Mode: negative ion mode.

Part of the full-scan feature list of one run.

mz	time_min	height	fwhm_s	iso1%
604.059	1.19	1.6e1	7	-
818.991	1.19	1.1e1	4	-
129.020	1.20	1.5e1	3	-
459.948	1.20	1.4e1	4	-
115.919	1.20	5.1e0	5	-
573.976	1.21	2.5e1	3	-
345.034	1.21	1.9e1	6	-
328.914	1.22	1.5e1	3	-
535.889	1.22	1.5e1	4	-
456.958	1.23	2.4e1	6	-
399.942	1.23	4.0e1	4	-
112.988	1.23	2.3e1	8	-
404.971	1.23	2.1e1	4	-
160.003	1.23	1.8e1	4	-
390.996	1.23	1.8e1	4	-
741.128	1.23	1.6e1	6	-
116.007	1.23	1.3e1	3	-
284.932	1.23	1.0e1	4	-
311.951	1.23	1.0e1	4	-
680.975	1.23	7.5e0	4	-
176.030	1.24	2.7e1	2	-
183.016	1.24	1.0e1	8	-
364.856	1.24	9.1e0	5	-
323.893	1.25	2.2e1	3	-
743.111	1.25	9.1e0	3	-
244.938	1.25	8.1e0	4	-
354.990	1.26	1.1e1	4	-
620.016	1.27	2.6e1	10	-
103.922	1.29	1.0e1	6	-
152.895	1.29	2.2e1	4	-
618.964	1.29	1.0e1	3	-
362.862	1.29	6.1e0	4	-
610.848	1.30	2.0e1	3	-
520.932	1.31	4.0e1	3	-
741.146	1.31	1.8e1	3	-
767.056	1.32	3.1e1	5	-
887.018	1.32	2.1e1	3	-
605.194	1.33	2.8e1	2	-
247.844	1.34	1.5e1	6	-
571.966	1.34	4.4e1	5	-
179.049	1.34	1.8e1	8	-
183.017	1.34	1.4e1	4	-
913.266	1.34	1.2e1	5	-
488.952	1.35	1.3e1	4	-
115.004	1.36	9.1e0	6	-
611.135	1.37	4.1e1	4	-
345.035	1.37	1.9e1	3	-
512.882	1.37	5.1e0	4	-
143.000	1.38	1.2e1	6	-
895.046	1.40	1.0e1	3	-
399.941	1.40	7.1e0	5	-
457.964	1.41	4.4e1	7	-
479.951	1.41	1.0e1	5	-
346.033	1.42	3.0e1	7	-
307.978	1.42	1.1e1	4	-
705.035	1.43	4.2e1	8	-
566.041	1.43	1.7e1	8	-
115.923	1.43	7.1e0	4	-
444.001	1.43	5.8e0	4	-
273.092	1.44	3.5e1	5	-
442.003	1.44	3.1e1	9	-
362.000	1.44	2.8e1	6	-
116.930	1.45	2.8e1	5	-
358.008	1.45	2.1e1	8	-
787.030	1.45	1.7e1	6	-
459.961	1.45	1.4e1	5	-
391.990	1.45	1.1e1	6	-
405.038	1.45	9.7e0	4	-
152.905	1.45	9.1e0	4	-
153.063	1.45	9.1e0	7	-
361.989	1.45	2.9e1	5	-
356.990	1.45	2.6e1	9	-
135.059	1.45	2.0e1	4	-
639.105	1.45	1.5e1	4	-
197.056	1.45	1.3e1	7	-
1027.068	1.45	1.0e1	4	-
129.021	1.45	6.7e0	5	-
137.010	1.46	4.5e1	15	-
314.999	1.46	3.6e1	5	-
328.054	1.46	2.9e1	8	-
406.007	1.46	1.5e1	6	-
242.069	1.46	1.3e1	4	-
460.974	1.46	9.0e0	4	-
354.059	1.47	3.9e1	4	-
330.038	1.47	3.6e1	5	-
803.016	1.47	2.5e1	4	-
653.105	1.47	2.0e1	5	-
913.234	1.47	1.6e1	3	-
767.061	1.48	3.2e1	3	-
664.074	1.48	3.1e1	5	68
745.110	1.48	2.0e1	7	-
896.997	1.48	1.6e1	4	-
649.088	1.48	1.5e1	5	-
801.015	1.48	1.2e1	5	-
456.957	1.49	3.8e1	6	-
177.034	1.49	1.8e1	7	-
841.080	1.49	1.5e1	5	-
833.972	1.49	1.5e1	4	-
145.063	1.49	1.4e1	6	-
341.097	1.49	1.1e1	5	-
723.001	1.49	8.1e0	6	-
129.035	1.50	9.6e0	5	-
662.096	1.51	2.4e1	7	-
551.011	1.51	1.7e1	5	-
1258.081	1.51	5.1e0	4	-
554.927	1.51	2.1e1	3	-
593.948	1.51	9.1e0	3	-
489.952	1.52	1.0e1	4	-
116.929	1.53	3.4e1	6	-
798.038	1.53	2.8e1	3	-
1137.122	1.53	1.5e1	3	-
537.969	1.53	1.2e1	4	-
621.034	1.53	7.1e0	7	-
191.015	1.54	1.3e1	5	-
103.923	1.54	8.4e0	5	-
716.050	1.55	1.2e1	5	-
422.017	1.56	3.2e1	5	-
210.899	1.56	9.1e0	5	-
506.009	1.56	2.2e1	7	-
617.938	1.56	9.1e0	3	-
478.019	1.57	2.3e1	5	-
624.888	1.57	2.1e1	5	-
700.980	1.57	1.3e1	8	-
1119.034	1.57	1.3e1	3	-
680.977	1.58	3.8e1	4	-
437.364	1.58	2.4e1	5	-
111.005	1.58	1.6e1	5	-
680.968	1.59	3.5e1	4	-
532.956	1.59	1.9e1	4	-
555.993	1.59	1.4e1	4	-
424.880	1.59	1.2e1	6	-
896.065	1.60	4.5e1	9	-
437.536	1.60	3.0e1	4	-
226.876	1.60	2.9e1	5	-
537.956	1.60	2.1e1	5	-
933.017	1.60	1.5e1	3	-
438.674	1.60	9.1e0	4	-
1008.963	1.60	7.1e0	6	-
1026.971	1.61	3.4e1	6	-
898.045	1.61	3.2e1	8	-
1118.035	1.61	2.7e1	5	-
1463.016	1.61	1.4e1	3	-
115.920	1.61	1.2e1	5	-
179.881	1.61	1.1e1	5	-
168.892	1.61	1.1e1	5	-
1515.925	1.61	7.1e0	4	-
571.966	1.62	3.2e1	5	-
1802.099	1.62	3.0e1	2	-
1350.102	1.62	3.0e1	5	51
1048.189	1.62	2.7e1	4	-
1369.050	1.62	2.7e1	5	58
1388.036	1.62	2.0e1	4	-
489.962	1.62	1.4e1	5	-
1028.952	1.62	1.4e1	6	-
964.972	1.62	1.2e1	5	-
493.951	1.62	1.0e1	4	-
1485.243	1.62	9.1e0	4	-
341.972	1.62	8.6e0	5	-
1348.090	1.62	4.4e1	7	-
178.017	1.62	4.2e1	8	-
930.998	1.62	3.8e1	5	-
899.053	1.62	3.7e1	7	-
763.947	1.62	3.2e1	5	-
793.139	1.62	2.9e1	7	-
423.020	1.62	1.9e1	5	-
848.045	1.62	1.5e1	2	-
346.909	1.62	1.4e1	5	-
738.814	1.62	9.1e0	4	-
408.997	1.63	3.4e1	4	-
684.885	1.63	2.8e1	3	-
358.032	1.63	1.8e1	6	-
918.142	1.63	1.7e1	3	-
922.006	1.63	1.6e1	4	-
1333.127	1.63	1.0e1	3	-
846.049	1.64	3.1e1	5	-
976.181	1.64	1.5e1	5	-
835.856	1.64	7.1e0	9	-
290.982	1.65	4.4e1	9	-
530.965	1.65	3.5e1	9	-
1386.041	1.65	2.2e1	4	-
128.037	1.65	1.7e1	5	-
992.964	1.65	1.1e1	4	-
565.039	1.66	2.7e1	9	-
588.924	1.66	2.6e1	4	-
1334.117	1.66	2.0e1	6	-
563.914	1.66	1.7e1	4	-
194.029	1.66	1.7e1	7	-
438.367	1.67	2.0e1	4	-
1047.953	1.67	1.0e1	4	-
159.894	1.67	5.1e0	5	-
266.892	1.69	3.9e1	4	-
574.028	1.69	3.3e1	4	-
613.145	1.69	1.0e1	4	-
435.122	1.70	9.3e0	3	-
418.007	1.71	3.1e1	6	-
381.904	1.71	2.6e1	4	-
620.006	1.71	1.7e1	5	-
170.937	1.71	1.3e1	3	-
115.001	1.72	3.0e1	7	-
126.949	1.72	2.3e1	6	-
612.130	1.72	1.8e1	2	-
357.886	1.72	8.1e0	3	-
388.987	1.73	2.3e1	3	-
416.989	1.73	2.3e1	3	-
400.944	1.73	2.2e1	5	-
196.953	1.73	4.4e1	5	-
445.943	1.73	4.0e1	5	-
128.033	1.73	2.8e1	10	-
540.050	1.73	2.2e1	4	-
375.945	1.73	1.6e1	3	-
221.900	1.73	1.2e1	4	-
356.867	1.73	8.6e0	3	-
152.963	1.74	8.1e0	4	-
609.939	1.74	5.1e0	4	-
441.874	1.74	3.3e0	4	-
374.040	1.75	1.1e1	3	-
177.902	1.75	1.1e1	3	-
151.960	1.75	7.1e0	6	-
913.270	1.76	4.5e1	4	-
437.178	1.76	8.1e0	4	-
100.934	1.76	3.0e0	3	-
101.942	1.80	5.1e0	4	-
102.951	1.81	1.2e1	3	-
102.054	1.81	9.1e0	4	-
111.009	1.81	5.2e0	3	-
1045.313	1.82	2.7e1	3	-
144.070	1.82	1.2e1	3	-
162.896	1.83	6.1e0	4	-
120.999	1.84	1.3e1	4	-
341.097	1.84	1.3e1	5	-
912.228	1.84	4.1e0	3	-
312.106	1.84	4.2e1	2	-
137.008	1.84	3.8e1	11	-
357.966	1.85	3.5e1	4	-
1177.343	1.85	1.0e1	2	-
468.092	1.87	3.7e1	3	-
304.064	1.87	9.1e0	6	-
454.043	1.88	3.1e1	2	-
685.171	1.88	1.7e1	3	-
307.076	1.88	1.1e1	4	-
226.881	1.88	3.0e0	5	-
128.034	1.89	1.1e1	3	-
482.095	1.89	2.4e1	5	-
669.043	1.89	2.4e1	5	-
150.042	1.89	2.0e1	3	-
554.064	1.89	1.7e1	5	-
718.979	1.89	8.1e0	6	-
635.103	1.90	4.4e1	4	-
1064.199	1.90	3.2e1	4	-
763.030	1.90	2.3e1	3	-
747.061	1.90	1.1e1	4	-
520.981	1.91	1.1e1	5	-
779.198	1.92	2.4e1	4	-
330.118	1.92	7.1e0	3	-
558.110	1.93	4.1e0	6	-
183.013	1.94	1.4e1	8	-
147.024	1.94	6.1e0	4	-
912.261	1.95	2.4e1	3	-
341.111	1.95	7.4e0	3	-
178.050	1.96	3.6e1	5	-
745.196	1.96	5.3e0	3	-
635.086	1.97	2.2e1	3	-
598.097	1.98	2.7e1	3	-
130.087	1.98	2.5e1	3	-
306.082	1.98	1.5e1	4	-
103.924	1.98	1.4e1	4	-
636.064	1.99	1.9e1	3	-
260.027	1.99	1.8e1	5	-
1062.190	2.00	2.7e1	5	-
152.898	2.00	1.7e1	7	-
565.040	2.00	1.6e1	4	-
895.243	2.00	1.4e1	3	-
1038.178	2.00	1.3e1	3	-
957.049	2.00	1.3e1	4	-
640.035	2.00	7.1e0	5	-
600.935	2.00	2.7e1	4	-
941.065	2.00	2.1e1	3	-
546.979	2.00	1.0e1	4	-
164.905	2.00	5.1e0	4	-
502.970	2.01	4.4e1	4	-
435.031	2.01	1.4e1	2	-
102.948	2.01	9.1e0	7	-
520.022	2.02	2.6e1	4	-
117.933	2.02	8.0e0	4	-
1313.903	2.02	4.1e0	4	-
1007.279	2.03	3.0e1	6	-
762.022	2.03	7.1e0	4	-
424.015	2.03	4.1e0	5	-
116.927	2.05	3.8e1	33	-
133.051	2.05	2.8e1	3	-
282.085	2.05	3.6e1	3	-
156.893	2.05	6.1e0	6	-
1854.485	2.05	4.1e0	5	-
130.084	2.06	3.8e1	2	-
779.230	2.06	1.4e1	4	-
911.262	2.06	9.1e0	7	-
113.027	2.06	6.1e0	11	-
306.076	2.08	1.8e1	5	-
614.116	2.08	9.1e0	4	-
1079.321	2.09	1.2e1	4	-
200.000	2.09	8.1e0	3	-
540.053	2.09	4.1e0	3	-
662.058	2.10	3.0e0	5	-
1232.849	2.11	1.4e1	4	-
115.921	2.11	1.0e1	3	-
161.885	2.11	5.1e0	4	-
102.951	2.11	1.5e1	14	-
162.986	2.13	7.1e0	15	-
158.893	2.13	4.1e0	5	-
392.016	2.14	8.7e0	3	-
777.221	2.16	3.3e1	3	-
665.100	2.16	9.5e0	8	-
440.035	2.18	1.4e1	4	-
779.248	2.18	1.1e1	3	-
507.141	2.18	9.1e0	3	-
117.925	2.18	7.1e0	7	-
437.031	2.20	1.5e1	3	-
113.022	2.20	6.1e0	3	-
402.988	2.21	2.3e1	4	-
159.894	2.21	1.4e1	3	-
134.989	2.21	5.1e0	4	-
402.998	2.22	3.1e1	3	-
161.045	2.22	2.8e1	4	-
438.035	2.22	1.9e1	7	-
937.255	2.22	7.6e0	4	-
565.044	2.24	1.4e1	4	-
414.012	2.25	1.6e1	5	-
420.058	2.27	6.1e0	4	-
374.043	2.29	2.6e1	4	-
696.030	2.29	2.6e1	4	-
206.972	2.30	1.2e1	6	-
115.922	2.30	8.1e0	4	-
446.015	2.31	2.1e1	3	-
310.115	2.31	1.1e1	3	-
1239.401	2.31	7.1e0	3	-
539.099	2.32	2.0e1	4	-
592.021	2.33	2.5e1	4	-
306.082	2.33	2.0e1	4	-
422.021	2.33	1.3e1	4	-
146.943	2.34	3.4e0	4	-
284.123	2.36	2.8e1	4	-
565.036	2.38	1.5e1	3	-
437.035	2.38	1.2e1	7	-
103.916	2.38	1.0e1	5	-
438.040	2.38	9.8e0	6	-
403.054	2.38	7.1e0	5	-
115.914	2.38	4.1e0	5	-
134.990	2.39	8.1e0	3	-
279.989	2.41	1.5e1	3	-
367.067	2.42	2.7e1	4	-
119.048	2.42	1.8e1	3	-
162.983	2.42	5.4e0	5	-
644.139	2.42	5.1e0	5	-
103.922	2.43	1.2e1	4	-
819.223	2.43	7.1e0	4	-
145.936	2.44	6.1e0	3	-
137.007	2.45	3.3e1	4	-
613.146	2.45	5.1e0	3	-
660.065	2.46	3.6e1	4	-
161.047	2.46	3.4e1	2	-
101.022	2.46	2.6e1	3	-
358.992	2.46	1.3e1	5	-
113.024	2.46	1.3e1	5	-
437.026	2.46	1.2e1	5	-
501.907	2.46	6.1e0	3	-
611.146	2.47	3.4e1	5	-
951.284	2.47	5.1e0	3	-
819.238	2.47	4.1e0	5	-
152.895	2.48	9.1e0	3	-
104.925	2.48	5.1e0	6	-
102.950	2.49	1.6e1	7	-
145.928	2.49	9.1e0	6	-
173.871	2.49	9.1e0	3	-
137.009	2.50	3.6e1	4	-
343.106	2.53	2.8e1	3	-
565.054	2.53	1.3e1	4	-
116.931	2.55	3.8e1	10	16
509.030	2.55	6.1e0	4	-
696.006	2.55	3.0e0	5	-
495.026	2.57	2.7e1	4	-
311.926	2.57	7.0e0	3	-
115.922	2.58	9.1e0	13	-
733.004	2.58	7.1e0	2	-
305.968	2.60	1.1e1	4	-
173.867	2.60	6.8e0	4	-
434.013	2.61	3.9e1	3	-
159.895	2.61	8.1e0	4	-
218.868	2.63	9.8e0	4	-
156.901	2.63	5.1e0	3	-
114.055	2.64	3.2e1	4	-
145.932	2.64	9.1e0	5	-
101.023	2.65	5.1e0	5	-
611.139	2.66	2.5e1	7	-
414.991	2.66	1.1e1	4	-
103.920	2.66	9.2e0	4	-
392.000	2.67	2.9e1	3	-
133.054	2.68	1.7e1	3	-
794.995	2.69	3.0e0	4	-
421.135	2.70	3.2e1	2	-
183.015	2.70	1.6e1	6	-
